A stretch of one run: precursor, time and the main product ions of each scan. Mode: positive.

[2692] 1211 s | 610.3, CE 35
195.1   19; 236.3   9; 365.3   15; 366.4   5; 368.3   11; 396.4   7; 397.3   100; 398.4   27;
399.4   4; 436.2   12; 448.3   100; 449.3   28; 577.3   24; 578.3   9; 591.3   4

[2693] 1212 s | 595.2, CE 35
287.1   100; 449.0   24

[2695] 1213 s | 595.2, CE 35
287.1   100; 449.0   25

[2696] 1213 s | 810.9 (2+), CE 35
665.9   6; 666.6   11; 679.9   33; 680.6   31; 722.7   14; 727.8   5; 736.6   100; 737.6   20;
788.2   18; 793.1   7; 994.6   4; 1065.5   7; 1066.5   5; 1164.6   18; 1165.6   14; 1221.6   9;
1222.6   7

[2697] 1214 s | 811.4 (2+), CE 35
665.8   10; 666.6   13; 679.8   33; 680.6   32; 722.4   7; 723.1   7; 728.1   9; 736.6   100;
737.5   24; 787.9   15; 788.7   10; 794.2   4; 1065.6   7; 1066.6   6; 1164.5   17; 1165.5   7;
1166.4   6; 1221.5   8

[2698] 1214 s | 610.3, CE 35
195.1   16; 236.2   10; 365.1   17; 366.2   5; 368.3   11; 396.4   9; 397.3   100; 398.3   22;
436.2   15; 448.3   92; 449.3   23; 450.3   4; 577.4   22; 578.4   8; 591.3   6

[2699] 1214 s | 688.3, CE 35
355.4   9; 387.3   11; 405.1   100; 406.2   18; 423.0   72; 424.2   9; 447.3   5; 513.2   13;
531.1   28; 532.3   10; 599.2   5; 617.1   5; 635.1   5; 652.8   24

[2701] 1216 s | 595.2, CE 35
287.1   100; 449.0   24

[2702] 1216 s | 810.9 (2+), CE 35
665.9   11; 666.6   12; 680.1   64; 681.1   10; 722.7   18; 723.5   5; 728.1   7; 736.7   100;
737.6   17; 788.2   17; 793.2   7; 994.5   5; 1065.6   10; 1164.6   19; 1165.7   10; 1221.6   9;
1222.6   5

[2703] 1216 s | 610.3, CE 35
195.1   14; 236.2   6; 365.3   11; 368.2   11; 396.4   6; 397.3   95; 398.3   21; 399.3   4;
436.1   14; 448.3   100; 449.3   24; 450.3   5; 577.3   23; 578.3   9

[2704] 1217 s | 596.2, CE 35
255.2   5; 287.1   100; 288.1   18; 449.1   26; 450.2   4

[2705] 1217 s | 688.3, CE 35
355.1   16; 356.1   9; 387.5   10; 388.3   8; 390.6   8; 405.1   100; 406.2   31; 422.5   16;
423.1   74; 447.3   8; 495.4   10; 513.0   16; 531.2   34; 542.5   13; 599.2   13; 616.9   12;
634.9   8; 652.8   36

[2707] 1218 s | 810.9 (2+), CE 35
665.8   9; 666.6   13; 679.8   35; 680.6   36; 722.3   10; 723.2   7; 736.6   100; 737.6   22;
788.2   17; 789.2   5; 793.3   8; 994.5   6; 1065.5   8; 1164.7   21; 1165.6   10; 1166.6   4;
1221.6   8; 1222.7   4

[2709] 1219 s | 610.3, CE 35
195.2   15; 236.3   7; 365.3   13; 366.4   4; 368.3   10; 396.4   8; 397.3   98; 398.3   23;
399.4   5; 436.2   15; 448.3   100; 449.2   22; 577.4   23; 578.4   7; 592.3   4

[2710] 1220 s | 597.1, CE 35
175.1   10; 181.1   7; 207.1   100; 255.1   6; 287.1   32; 288.1   27; 373.2   5; 450.1   5;
578.9   9

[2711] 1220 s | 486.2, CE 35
451.1   7; 469.1   100

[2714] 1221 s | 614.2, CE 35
207.1   100; 372.9   6; 399.1   7; 578.4   6; 579.2   7; 595.5   8; 596.5   49

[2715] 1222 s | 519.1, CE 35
271.1   100; 272.2   12

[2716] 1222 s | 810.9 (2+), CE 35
666.1   15; 679.8   39; 680.5   24; 681.1   13; 722.7   17; 727.7   8; 736.6   100; 737.7   18;
788.2   17; 789.0   4; 793.2   6; 994.7   5; 1065.5   10; 1164.6   19; 1165.6   13; 1166.5   5;
1221.6   9; 1222.6   6

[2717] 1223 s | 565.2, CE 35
271.1   31; 272.2   5; 433.0   100; 434.0   12

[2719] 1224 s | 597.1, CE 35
175.1   7; 181.2   8; 207.1   100; 287.1   5; 373.1   5; 399.1   5; 579.0   7

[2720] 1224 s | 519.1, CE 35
271.1   100; 272.1   12

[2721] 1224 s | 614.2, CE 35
181.2   5; 207.1   100; 372.9   5; 399.1   6; 578.9   11; 595.1   6; 596.0   11; 596.8   32

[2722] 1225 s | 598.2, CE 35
175.2   8; 181.1   6; 207.1   100; 208.1   8; 373.0   5; 399.1   5; 579.0   8

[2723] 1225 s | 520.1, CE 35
271.2   100; 272.1   14

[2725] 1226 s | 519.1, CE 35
271.1   100; 272.1   12

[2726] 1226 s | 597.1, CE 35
175.1   8; 181.1   7; 207.1   100; 399.1   4; 579.1   8

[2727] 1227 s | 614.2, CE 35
175.1   4; 207.1   100; 373.0   6; 398.9   5; 579.1   7; 596.5   44

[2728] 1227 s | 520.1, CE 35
271.1   100; 272.1   14

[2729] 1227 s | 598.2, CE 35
175.2   7; 181.2   7; 207.1   100; 208.1   9; 373.0   5; 579.0   6

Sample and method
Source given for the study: Glycine max
Acquired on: LTQ-FT (Thermo Fisher Scientific)
Sample: organism: Glycine max; tissue: green seed; cultivar: Kamogawashichiri
Dataset: Comparison of seed metabolites among soybean varieties
